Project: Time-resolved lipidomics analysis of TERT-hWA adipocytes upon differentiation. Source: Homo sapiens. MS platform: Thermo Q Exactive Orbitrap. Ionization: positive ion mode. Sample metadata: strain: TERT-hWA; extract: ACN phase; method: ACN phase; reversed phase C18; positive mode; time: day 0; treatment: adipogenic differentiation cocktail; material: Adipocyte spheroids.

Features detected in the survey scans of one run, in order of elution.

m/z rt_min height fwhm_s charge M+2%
267.2686 18.13 4.0e4 40 - -
321.2052 18.17 3.8e4 27 - -
468.8904 18.22 4.9e4 271 - -
601.4722 18.22 4.4e4 114 - -
352.2338 18.22 4.1e4 21 - -
432.9191 18.22 3.7e4 16 - -
604.7905 18.26 4.8e4 24 - -
284.2223 18.26 3.8e4 16 - -
628.1938 18.30 4.8e4 32 - -
295.9427 18.30 4.8e4 69 - -
283.1754 18.30 4.7e4 24 - -
563.8225 18.30 4.0e4 19 - -
286.1652 18.30 3.9e4 29 - -
426.8421 18.35 4.5e4 50 - -
310.2007 18.39 4.6e4 179 - -
274.1887 18.44 3.9e4 32 - -
339.1786 18.44 3.9e4 21 - -
489.8766 18.44 3.4e4 16 - -
321.2407 18.48 4.7e4 35 - -
301.1632 18.48 4.2e4 21 - -
421.8889 18.48 4.2e4 75 - -
560.4239 18.48 3.6e4 29 - -
470.8126 18.53 5.1e4 125 - -
845.8009 18.53 4.9e4 19 - -
267.2320 18.57 4.2e4 32 - -
337.1628 18.57 4.1e4 11 - -
286.2745 18.61 4.3e4 37 - -
400.2976 18.66 3.9e4 29 - -
276.1809 18.70 4.7e4 309 - -
392.2287 18.70 4.4e4 13 - -
432.9191 18.70 4.4e4 16 - -
820.7792 18.70 4.3e4 58 - -
283.9732 18.70 4.3e4 61 - -
353.1940 18.70 4.1e4 128 - -
682.8070 18.75 1.3e5 950 - -
407.2797 18.79 4.3e4 56 - -
348.2022 18.79 4.1e4 56 - -
279.1209 18.83 4.8e4 162 - -
359.2408 18.88 1.4e5 734 - -
439.8725 18.88 4.4e4 45 - -
385.2925 18.88 4.2e4 21 - -
302.2331 18.88 4.1e4 29 - -
427.2461 18.92 5.5e4 186 - -
402.8249 18.92 5.3e4 475 - -
399.2502 18.92 5.3e4 416 - -
381.3413 18.92 5.0e4 27 - -
279.1803 18.92 4.4e4 101 - -
290.8668 18.97 4.4e4 29 - -
665.4615 18.97 4.4e4 40 - -
289.1774 18.97 3.9e4 19 - -
613.1841 19.01 4.2e4 154 - -
351.1783 19.01 4.1e4 56 - -
286.1651 19.01 3.8e4 21 - -
886.7690 19.06 5.9e4 713 - -
346.0321 19.06 4.9e4 184 - -
448.3508 19.06 4.5e4 48 - -
341.2670 19.06 4.1e4 42 - -
267.2321 19.10 4.6e4 85 - -
954.7570 19.10 4.4e4 29 - -
273.1390 19.14 4.9e4 328 - -
431.2379 19.14 4.6e4 130 - -
702.5372 19.14 4.5e4 77 - -
350.2178 19.14 4.3e4 69 - -
761.8247 19.14 4.0e4 21 - -
828.8107 19.19 1.4e5 902 - -
563.8224 19.23 4.9e4 50 - -
421.8892 19.23 4.8e4 45 - -
614.8194 19.28 1.5e5 971 - -
322.2957 19.28 5.1e4 21 - -
301.1633 19.28 4.4e4 45 - -
327.3819 19.37 4.3e4 74 - -
274.1886 19.37 4.3e4 24 - -
309.2838 19.41 5.3e4 146 - -
351.1783 19.41 5.0e4 29 - -
257.1750 19.41 4.0e4 42 - -
312.2527 19.41 3.7e4 37 - -
281.2110 19.41 3.7e4 13 - -
431.9179 19.45 1.1e5 955 - -
352.2338 19.45 4.7e4 66 - -
1032.7736 19.45 4.4e4 24 - -
400.9032 19.50 5.2e4 82 - -
427.8470 19.50 4.7e4 29 - -
369.2977 19.50 3.7e4 29 - -
334.2953 19.50 3.6e4 29 - -
352.1031 19.54 6.2e4 836 - -
330.2641 19.54 5.2e4 181 - -
353.1939 19.54 4.7e4 34 - -
283.1756 19.54 4.6e4 42 - -
358.8542 19.54 3.8e4 11 - -
310.9133 19.59 7.2e4 814 - -
464.2938 19.59 3.8e4 29 - -
393.2880 19.63 5.6e4 61 - -
626.2126 19.63 5.1e4 418 - -
322.2229 19.63 5.0e4 64 - -
855.8292 19.63 3.9e4 40 - -
898.7901 19.67 1.1e5 21 1 -
903.7415 19.67 1.1e5 21 - -
700.6284 19.67 1.0e5 24 1 -
846.7563 19.72 5.4e4 11 - -
322.2956 19.72 4.4e4 21 - -
762.8208 19.76 6.9e4 792 - -
310.2229 19.76 5.7e4 663 - -
851.7106 19.76 4.8e4 11 - -
538.1462 19.76 4.2e4 40 - -
385.2926 19.76 4.0e4 53 - -
877.7263 19.81 1.0e5 21 1 -
872.7713 19.81 1.0e5 19 - -
906.8269 19.81 9.4e4 833 - -
267.2687 19.81 4.1e4 27 - -
257.2114 19.81 4.1e4 27 - -
300.1810 19.85 5.6e4 684 - -
628.1941 19.85 4.6e4 50 - -
457.3504 19.85 4.2e4 19 - -
268.1547 19.90 6.2e4 672 - -
326.2543 19.90 5.7e4 218 - -
538.1643 19.90 4.8e4 133 - -
462.1473 19.94 8.2e4 170 - -
635.8801 19.94 5.3e4 252 - -
265.1050 19.94 4.8e4 35 - -
773.6634 19.94 4.7e4 11 - -
964.7860 19.98 7.1e4 798 - -
421.8889 19.98 4.4e4 24 - -
285.1691 20.03 4.7e4 32 - -
845.8006 20.07 5.1e4 53 - -
344.0350 20.07 4.8e4 101 - -
544.8922 20.07 4.3e4 26 - -
688.5217 20.07 4.1e4 29 - -
582.5943 20.07 3.9e4 13 - -
274.1714 20.12 5.4e4 218 - -
295.9427 20.12 5.3e4 117 - -
402.3583 20.12 5.3e4 53 - -
286.1652 20.12 4.2e4 66 - -
693.8368 20.12 4.0e4 32 - -
379.2529 20.16 5.2e4 61 - -
322.2956 20.16 4.5e4 29 - -
954.7560 20.16 4.5e4 13 - -
295.1894 20.16 4.1e4 11 - -
283.1754 20.21 4.7e4 16 - -
369.2979 20.21 4.4e4 13 - -
341.0937 20.21 4.1e4 50 - -
310.2007 20.25 5.2e4 146 - -
659.5137 20.25 4.5e4 16 - -
613.1836 20.25 4.4e4 42 - -
604.7907 20.25 4.3e4 66 - -
409.2720 20.25 4.3e4 29 - -
336.2384 20.25 4.0e4 53 - -
838.8394 20.29 1.4e5 908 - -
818.7819 20.29 8.6e4 909 - -
261.1312 20.29 7.3e4 450 - -
777.8134 20.29 6.6e4 625 - -
381.3412 20.29 6.0e4 98 - -
820.7785 20.29 6.0e4 186 - -
560.4235 20.29 5.3e4 72 - -
346.0321 20.29 4.9e4 48 - -
638.6568 20.34 5.0e4 37 - -
464.2935 20.34 4.9e4 45 - -
625.8500 20.34 4.6e4 11 - -
787.8421 20.38 6.5e4 616 - -
601.4721 20.38 4.2e4 13 - -
304.2123 20.43 5.2e4 117 - -
563.8218 20.43 4.7e4 24 - -
321.2055 20.43 4.6e4 77 - -
321.2406 20.43 4.3e4 103 - -
855.8296 20.43 4.2e4 19 - -
279.1940 20.43 3.6e4 21 - -
344.1859 20.47 6.0e4 21 - -
439.8724 20.47 4.9e4 95 - -
562.5208 20.47 4.9e4 37 - -
495.8346 20.51 6.3e4 103 - -
286.2744 20.51 5.1e4 125 - -
322.2228 20.51 4.7e4 74 - -
665.4610 20.56 5.3e4 74 - -
276.1809 20.56 4.9e4 88 - -
350.2177 20.56 4.2e4 32 - -
257.1749 20.56 4.2e4 34 - -
377.2690 20.56 4.1e4 24 - -
830.8085 20.60 5.7e4 244 - -
848.7703 20.65 1.1e5 32 1 -
853.7267 20.65 1.0e5 32 1 -
265.1050 20.65 4.8e4 29 - -
672.5265 20.65 4.4e4 16 - -
463.1315 20.65 4.1e4 29 - -
556.9441 20.69 5.3e4 58 - -
319.2846 20.69 4.9e4 77 - -
283.1757 20.69 4.8e4 19 - -
268.1992 20.69 4.5e4 24 - -
267.2320 20.69 4.2e4 19 - -
610.6257 20.69 4.2e4 16 - -
701.4087 20.69 4.1e4 16 - -
441.2111 20.69 4.0e4 27 - -
895.7160 20.74 8.1e4 13 - -
252.2173 20.74 4.7e4 69 - -
253.1051 20.74 4.1e4 29 - -
353.1941 20.78 4.8e4 24 - -
334.2227 20.78 4.6e4 13 - -
339.1783 20.78 4.3e4 13 - -
735.5399 20.87 1.1e5 19 1 -
974.8150 20.87 6.6e4 706 - -
730.5849 20.87 5.9e4 13 - -
536.8035 20.87 5.1e4 42 - -
289.1774 20.87 4.0e4 24 - -
341.2668 20.87 3.9e4 16 - -
499.9054 20.91 8.5e4 917 - -
803.5442 20.91 5.0e4 16 - -
845.8011 20.91 4.7e4 27 - -
421.8890 20.91 4.5e4 64 - -
615.5805 20.91 4.4e4 24 - -
489.8768 20.91 4.4e4 45 - -
796.7399 20.96 7.2e4 13 - -
538.1458 21.00 5.0e4 19 - -
606.7876 21.00 4.5e4 32 - -
896.7984 21.04 1.0e5 846 - -
304.2124 21.09 5.6e4 69 - -
357.2038 21.13 4.9e4 53 - -
384.3475 21.13 4.6e4 34 - -
431.2381 21.13 4.2e4 27 - -
336.2384 21.13 4.2e4 37 - -
399.2501 21.18 5.9e4 151 - -
604.7908 21.18 4.8e4 32 - -
309.2838 21.22 5.5e4 21 - -
319.2846 21.22 5.1e4 34 - -
638.6569 21.22 4.9e4 82 - -
301.1631 21.22 4.8e4 13 - -
380.2282 21.22 4.4e4 19 - -
350.2177 21.22 4.3e4 16 - -
392.2286 21.22 4.0e4 21 - -
492.4419 21.27 5.0e4 19 - -
334.2227 21.27 4.7e4 19 - -
752.7915 21.31 7.4e4 872 - -
562.5207 21.31 4.3e4 42 - -
353.2306 21.31 3.9e4 21 - -
719.8548 21.35 7.8e4 829 - -
613.1836 21.35 4.0e4 13 - -
302.2330 21.35 3.9e4 21 - -
399.1785 21.40 6.6e4 780 - -
606.7876 21.40 4.5e4 19 - -
560.4234 21.40 4.3e4 48 - -
283.9733 21.40 3.9e4 24 - -
252.2173 21.44 4.9e4 27 - -
285.2427 21.49 6.0e4 295 - -
291.1567 21.49 4.5e4 29 - -
810.7534 21.53 8.1e4 58 - -
923.7469 21.53 7.8e4 21 - -
429.3194 21.53 5.8e4 346 - -
1032.7737 21.53 5.3e4 93 - -
489.8767 21.53 4.9e4 24 - -
610.6258 21.53 4.1e4 29 - -
353.1940 21.53 4.0e4 32 - -
276.1447 21.58 4.7e4 21 - -
329.2303 21.62 5.7e4 548 - -
601.4722 21.62 5.3e4 48 - -
291.1937 21.62 5.2e4 37 - -
274.1715 21.62 5.2e4 175 - -
672.5264 21.62 5.0e4 66 - -
286.1654 21.62 4.9e4 42 - -
326.2544 21.62 4.4e4 16 - -
305.2452 21.71 8.3e4 676 - -
261.1312 21.71 6.3e4 199 - -
409.2721 21.71 5.0e4 34 - -
267.2320 21.75 5.5e4 170 - -
563.3711 21.75 5.4e4 29 - -
344.0351 21.75 5.2e4 50 - -
368.4253 21.75 4.3e4 40 - -
363.3111 21.75 4.1e4 19 - -
684.8041 21.80 7.9e4 925 - -
567.8927 21.80 6.1e4 897 - -
273.1390 21.80 4.7e4 95 - -
413.3229 21.80 4.4e4 16 - -
850.7863 21.84 1.3e5 19 1 -
845.8007 21.84 4.9e4 29 - -
392.2288 21.84 4.4e4 16 - -
855.7422 21.88 1.1e5 19 1 -
322.2955 21.88 4.7e4 82 - -
803.5442 21.88 4.2e4 53 - -
626.8453 21.93 1.2e5 917 - -
514.8763 21.93 5.8e4 696 - -
563.8224 21.93 5.0e4 48 - -
421.8890 21.93 4.7e4 77 - -
613.1836 21.97 5.5e4 27 - -
336.2383 21.97 4.5e4 26 - -
334.2228 21.97 4.3e4 50 - -
279.1937 21.97 4.2e4 19 - -
694.8331 22.02 9.0e4 936 - -
355.2816 22.02 7.5e4 788 - -
306.2426 22.02 6.9e4 1020 - -
339.1784 22.02 5.0e4 34 - -
330.2641 22.02 4.8e4 90 - -
604.7904 22.02 4.6e4 32 - -
322.2228 22.06 5.2e4 50 - -
309.2838 22.06 4.8e4 32 - -
824.7687 22.11 6.9e4 11 - -
265.1050 22.11 5.8e4 249 - -
252.2173 22.11 4.5e4 27 - -
307.1519 22.11 4.2e4 19 - -
709.8259 22.15 7.9e4 928 - -
829.7263 22.15 6.8e4 13 - -
341.0938 22.15 5.1e4 56 - -
585.4775 22.15 4.2e4 21 - -
492.4421 22.19 5.9e4 48 - -
365.1938 22.24 5.0e4 27 - -
279.1803 22.28 5.2e4 32 - -
536.8034 22.28 5.2e4 93 - -
378.9008 22.33 1.0e5 929 - -
344.1856 22.33 6.2e4 34 - -
310.2007 22.33 5.9e4 85 - -
400.2977 22.33 5.6e4 29 - -
283.9732 22.33 4.6e4 16 - -
845.8010 22.33 4.4e4 16 - -
380.2284 22.33 4.2e4 13 - -
562.5209 22.41 5.7e4 72 - -
327.3819 22.41 5.6e4 201 - -
286.2744 22.41 5.3e4 172 - -
628.1939 22.41 4.6e4 48 - -
344.0351 22.41 4.6e4 27 - -
439.8724 22.41 4.4e4 66 - -
407.2797 22.41 4.2e4 19 - -
308.9405 22.46 6.2e4 29 - -
283.1755 22.46 5.6e4 48 - -
355.1731 22.46 4.4e4 34 - -
462.1472 22.50 8.1e4 172 - -
456.2303 22.50 5.9e4 159 - -
289.1775 22.50 4.6e4 53 - -
319.2846 22.50 4.5e4 45 - -
409.2720 22.50 4.4e4 27 - -
357.2040 22.55 5.1e4 64 - -
295.1899 22.64 5.7e4 125 - -
322.2956 22.64 4.9e4 72 - -
833.2425 22.64 4.7e4 24 - -
563.3707 22.68 4.8e4 34 - -
830.8083 22.72 4.8e4 29 - -
329.2304 22.72 4.5e4 32 - -
463.1313 22.72 4.3e4 16 - -
300.1810 22.77 5.4e4 185 - -
538.8005 22.77 5.4e4 225 - -
548.8291 22.81 1.1e5 968 - -
904.8334 22.81 8.8e4 37 - -
909.7891 22.81 6.7e4 37 - -
279.1802 22.81 6.0e4 101 - -
606.7878 22.81 5.6e4 16 - -
326.2543 22.86 6.1e4 56 - -
400.2977 22.86 4.7e4 13 - -
286.1653 22.86 4.3e4 27 - -
257.1749 22.86 4.2e4 21 - -
264.9287 22.90 8.2e4 892 - -
344.1858 22.90 6.4e4 45 - -
307.1519 22.90 5.1e4 48 - -
304.2124 22.90 4.2e4 21 - -
616.8165 22.94 9.5e4 944 - -
307.3042 22.94 5.1e4 16 - -
252.2173 22.94 4.4e4 53 - -
320.2435 22.99 5.8e4 462 - -
330.2641 22.99 4.9e4 40 - -
709.5160 22.99 4.7e4 26 - -
674.7753 22.99 4.3e4 27 - -
583.8799 23.03 1.3e5 917 - -
429.3194 23.03 6.2e4 161 - -
538.1462 23.03 5.7e4 77 - -
381.3412 23.03 5.3e4 135 - -
344.0351 23.08 6.2e4 251 - -
252.1811 23.08 4.1e4 26 - -
613.1840 23.12 4.6e4 48 - -
300.1137 23.17 5.0e4 178 - -
407.2795 23.17 4.4e4 37 - -
257.2115 23.17 4.2e4 37 - -
273.1390 23.21 5.0e4 45 - -
291.1567 23.21 4.2e4 61 - -
507.8603 23.21 4.2e4 34 - -
427.2460 23.25 5.8e4 170 - -
319.2845 23.25 5.3e4 29 - -
305.1722 23.25 4.9e4 64 - -
803.5439 23.25 4.7e4 32 - -
628.1940 23.30 4.7e4 21 - -
336.2381 23.34 5.6e4 34 - -
672.5260 23.34 4.5e4 21 - -
641.8385 23.39 9.6e4 928 - -
488.9563 23.39 7.6e4 557 - -
392.2286 23.43 5.5e4 101 - -
563.3705 23.43 5.3e4 50 - -
830.8071 23.43 4.5e4 29 - -
571.4360 23.47 6.7e4 132 - -
297.2792 23.47 4.4e4 32 - -
353.2303 23.47 4.3e4 16 - -
369.2977 23.52 4.8e4 26 - -
357.2037 23.52 4.7e4 50 - -
339.1783 23.52 4.5e4 29 - -
322.2227 23.56 5.0e4 21 - -
463.1312 23.56 4.5e4 16 - -
279.1935 23.56 4.1e4 24 - -
556.9441 23.61 5.6e4 204 - -
319.2846 23.61 5.1e4 16 - -
380.2284 23.61 4.8e4 19 - -
606.7881 23.61 4.1e4 26 - -
348.2021 23.65 5.4e4 170 - -
332.9157 23.65 4.6e4 24 - -
448.3509 23.69 5.5e4 175 - -
478.9274 23.69 4.8e4 42 - -
292.1757 23.69 4.2e4 21 - -
536.8034 23.78 5.7e4 106 - -
350.2176 23.78 4.0e4 21 - -
337.1625 23.83 6.3e4 448 - -
